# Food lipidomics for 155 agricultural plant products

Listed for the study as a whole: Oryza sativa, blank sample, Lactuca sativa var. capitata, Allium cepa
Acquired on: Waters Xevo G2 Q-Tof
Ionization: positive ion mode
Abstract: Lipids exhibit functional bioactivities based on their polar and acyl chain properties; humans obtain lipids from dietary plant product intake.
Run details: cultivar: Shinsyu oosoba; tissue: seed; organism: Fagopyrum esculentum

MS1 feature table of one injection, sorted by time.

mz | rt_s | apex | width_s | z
103.1127 | 203 | 8.2e2 | 10 | -
151.0955 | 203 | 7.5e2 | 12 | -
300.1786 | 203 | 6.2e2 | 3 | -
436.3313 | 203 | 6.1e2 | 6 | -
597.4167 | 204 | 1.5e3 | 3 | -
229.1066 | 204 | 7.0e2 | 21 | -
269.1466 | 204 | 6.5e2 | 4 | -
239.1281 | 204 | 6.2e2 | 19 | -
405.3023 | 204 | 9.8e2 | 11 | -
271.1535 | 204 | 6.9e2 | 20 | -
280.1629 | 205 | 1.2e3 | 8 | -
197.1178 | 205 | 8.8e2 | 12 | -
251.1804 | 205 | 8.2e2 | 12 | -
283.1561 | 205 | 6.5e2 | 12 | -
181.1223 | 205 | 6.3e2 | 24 | -
450.3522 | 205 | 6.1e2 | 6 | -
218.1412 | 205 | 6.1e2 | 3 | -
190.9590 | 206 | 1.6e3 | 30 | -
157.0858 | 206 | 1.2e3 | 11 | -
449.3379 | 206 | 9.9e2 | 10 | -
225.1119 | 206 | 9.1e2 | 24 | -
171.0974 | 206 | 7.3e2 | 9 | -
211.0984 | 206 | 6.9e2 | 11 | -
318.1878 | 206 | 6.7e2 | 10 | -
199.0964 | 206 | 6.4e2 | 11 | -
251.1904 | 207 | 1.0e3 | 13 | -
201.1108 | 207 | 8.8e2 | 23 | -
171.1497 | 208 | 1.0e3 | 55 | -
245.1372 | 208 | 8.4e2 | 10 | -
260.1502 | 208 | 8.2e2 | 15 | -
261.1460 | 208 | 7.6e2 | 13 | -
167.1068 | 208 | 7.5e2 | 26 | -
304.1797 | 208 | 6.3e2 | 9 | -
119.0906 | 208 | 6.2e2 | 12 | -
601.4295 | 210 | 1.1e3 | 6 | -
201.1134 | 210 | 6.4e2 | 12 | -
255.1595 | 211 | 1.2e3 | 9 | -
267.1532 | 211 | 1.2e3 | 12 | -
803.5893 | 211 | 7.8e2 | 7 | -
288.1848 | 211 | 6.7e2 | 10 | -
199.1760 | 211 | 6.1e2 | 6 | -
213.1418 | 211 | 6.1e2 | 8 | -
275.1620 | 213 | 9.5e2 | 9 | -
115.0774 | 213 | 8.0e2 | 11 | -
464.3694 | 214 | 1.1e3 | 10 | 1
551.4244 | 214 | 1.1e3 | 8 | -
139.0451 | 214 | 6.7e2 | 5 | -
125.0967 | 214 | 6.2e2 | 12 | -
457.2731 | 215 | 1.0e3 | 8 | -
165.0873 | 215 | 9.1e2 | 14 | -
436.3467 | 215 | 5.9e2 | 14 | -
130.1601 | 216 | 7.7e2 | 9 | -
262.1655 | 216 | 7.3e2 | 19 | -
384.3318 | 216 | 7.1e2 | 12 | -
195.1253 | 216 | 6.5e2 | 5 | -
129.1024 | 218 | 9.4e2 | 55 | -
193.1410 | 218 | 8.7e2 | 10 | -
223.1308 | 218 | 1.3e3 | 6 | -
401.3502 | 218 | 6.0e2 | 8 | -
253.1438 | 220 | 1.0e3 | 19 | -
157.0892 | 221 | 9.4e2 | 34 | -
139.0502 | 221 | 9.2e2 | 7 | -
450.3549 | 221 | 7.5e2 | 6 | -
516.4171 | 221 | 6.2e2 | 5 | -
488.3949 | 222 | 1.6e3 | 7 | 1
631.4857 | 222 | 1.5e3 | 3 | -
608.4624 | 222 | 1.1e3 | 6 | -
213.1526 | 222 | 6.3e2 | 8 | -
251.1846 | 223 | 1.4e3 | 25 | -
434.3276 | 223 | 1.2e3 | 5 | -
123.0798 | 223 | 1.0e3 | 6 | -
269.2446 | 223 | 6.5e2 | 11 | -
269.1420 | 223 | 6.3e2 | 18 | -
211.0980 | 224 | 1.1e3 | 5 | -
417.3682 | 224 | 6.5e2 | 4 | -
195.1338 | 224 | 1.0e3 | 6 | -
463.3749 | 224 | 6.2e2 | 2 | -
439.3871 | 225 | 1.4e3 | 3 | -
267.1487 | 225 | 1.1e3 | 12 | -
157.0860 | 225 | 1.0e3 | 11 | -
255.1975 | 225 | 7.3e2 | 15 | -
269.1774 | 225 | 6.6e2 | 8 | -
716.5172 | 225 | 1.5e3 | 4 | -
755.5398 | 225 | 1.3e3 | 3 | -
155.1087 | 225 | 1.1e3 | 24 | -
203.0926 | 225 | 8.5e2 | 7 | -
151.0973 | 225 | 7.5e2 | 55 | -
139.0523 | 225 | 6.1e2 | 3 | -
253.1383 | 226 | 9.4e2 | 12 | -
288.1814 | 226 | 8.7e2 | 7 | -
182.1927 | 226 | 7.3e2 | 11 | -
137.0963 | 226 | 7.0e2 | 25 | -
229.1438 | 226 | 1.1e3 | 37 | -
733.5569 | 227 | 1.1e3 | 3 | -
193.1490 | 227 | 8.6e2 | 5 | -
245.1414 | 227 | 7.1e2 | 4 | -
489.4070 | 228 | 1.4e3 | 5 | -
239.1297 | 228 | 8.1e2 | 6 | -
283.1519 | 228 | 6.5e2 | 18 | -
371.3172 | 229 | 9.2e2 | 19 | -
